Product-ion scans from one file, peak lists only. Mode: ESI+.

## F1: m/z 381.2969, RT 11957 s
(90.9723 38)
(127.0057 41)
(139.0329 50)
(143.1058 88)
(154.1215 24)
(156.9535 17)
(197.0582 83)
(219.1172 61)
(244.9619 100)
(245.0333 4)
(363.2845 29)
(381.2919 88)

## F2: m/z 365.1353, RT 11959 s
(64.9754 3)
(69.0659 2)
(185.0391 8)
(203.0462 14)
(203.1036 1)
(240.2323 10)
(265.0776 5)
(276.8945 2)
(303.1547 7)
(315.8625 3)
(334.0972 7)
(365.1342 100)

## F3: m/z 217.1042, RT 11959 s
(55.9341 13)
(72.0808 41)
(91.0525 6)
(110.9684 39)
(133.0790 31)
(140.8759 32)
(157.8646 31)
(170.9292 14)
(217.1035 100)

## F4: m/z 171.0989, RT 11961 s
(47.9700 72)
(83.0827 67)
(93.9760 37)
(96.9367 60)
(96.9629 4)
(97.9382 100)
(126.9712 52)

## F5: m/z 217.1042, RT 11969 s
(57.0709 15)
(84.9337 10)
(101.0394 22)
(101.0593 3)
(111.0896 12)
(142.9068 22)
(156.8657 48)
(156.9041 1)
(159.0746 16)
(168.8564 5)
(217.1038 100)

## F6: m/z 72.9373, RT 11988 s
(41.0400 5)
(43.0178 15)
(43.0546 6)
(44.0509 20)
(45.0332 44)
(46.0661 4)
(55.9346 54)
(57.0590 24)
(57.0870 2)
(57.4347 5)
(72.9372 100)

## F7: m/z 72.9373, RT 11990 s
(41.0382 20)
(42.0350 22)
(43.0174 14)
(44.0498 45)
(44.9969 31)
(45.0104 4)
(45.0343 56)
(55.9345 76)
(72.9362 100)

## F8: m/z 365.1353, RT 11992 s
(90.9728 4)
(110.9691 4)
(128.9640 11)
(146.9776 4)
(185.0362 18)
(185.0976 1)
(203.0512 2)
(240.2317 10)
(251.1478 3)
(256.9010 1)
(257.8976 4)
(262.2131 12)
(265.1404 7)
(296.9861 4)
(301.2175 5)
(304.1403 2)
(307.2747 2)
(333.0796 1)
(333.1982 9)
(334.0274 2)
(365.1368 100)

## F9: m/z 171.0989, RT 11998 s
(41.0374 21)
(52.9468 52)
(53.9489 58)
(53.9684 11)
(81.9472 13)
(86.0563 25)
(93.9726 47)
(94.9644 100)
(95.0045 3)
(96.9365 26)
(97.9374 38)
(101.0942 49)
(101.1154 6)
(159.0894 6)

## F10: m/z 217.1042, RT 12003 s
(80.9462 7)
(90.0441 11)
(127.8672 17)
(127.9252 1)
(132.0705 1)
(138.9077 6)
(140.8678 11)
(145.0474 13)
(156.8632 13)
(184.8691 2)
(217.1039 100)

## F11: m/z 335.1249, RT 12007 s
(58.0650 100)
(88.9776 74)
(89.0197 3)
(90.9778 28)
(232.8987 24)
(258.9967 14)
(259.8974 28)
(266.9122 44)
(271.0950 23)
(275.1249 84)
(275.2027 3)
(299.2623 5)
(335.1280 80)

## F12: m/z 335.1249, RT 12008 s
(64.9776 5)
(137.1333 18)
(181.1518 11)
(214.9098 10)
(231.0964 11)
(252.0152 18)
(258.9477 5)
(302.0467 4)
(303.1537 8)
(303.2277 11)
(335.1238 100)

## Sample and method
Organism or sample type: Homo sapiens
MS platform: 6545 Q-TOF LC/MS
Dataset: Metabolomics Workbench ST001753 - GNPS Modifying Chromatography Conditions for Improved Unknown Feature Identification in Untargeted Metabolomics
